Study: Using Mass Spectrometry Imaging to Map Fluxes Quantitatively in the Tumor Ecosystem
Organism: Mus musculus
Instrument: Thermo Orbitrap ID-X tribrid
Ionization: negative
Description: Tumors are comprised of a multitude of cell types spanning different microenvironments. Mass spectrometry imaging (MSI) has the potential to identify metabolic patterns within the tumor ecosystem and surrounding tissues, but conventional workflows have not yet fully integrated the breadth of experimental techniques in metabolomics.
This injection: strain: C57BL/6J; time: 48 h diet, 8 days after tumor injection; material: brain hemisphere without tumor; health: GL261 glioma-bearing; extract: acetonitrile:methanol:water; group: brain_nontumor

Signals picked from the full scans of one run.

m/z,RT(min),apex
156.942,15.68,3.9e3
109.041,15.68,2.0e3
179.056,15.68,2.0e3
579.818,15.68,1.3e3
95.980,15.72,7.8e3
87.009,15.72,7.1e3
75.962,15.72,3.7e3
550.843,15.72,3.2e3
117.019,15.72,2.4e3
97.041,15.72,2.3e3
129.056,15.72,1.8e3
115.040,15.75,2.1e3
194.906,15.78,1.7e4
125.900,15.78,5.6e3
99.926,15.78,3.9e3
372.867,15.78,1.5e3
133.014,15.81,7.0e3
127.897,15.85,2.3e3
331.911,15.88,1.5e3
92.025,15.91,4.4e3
194.868,15.91,2.1e3
154.947,15.95,5.5e3
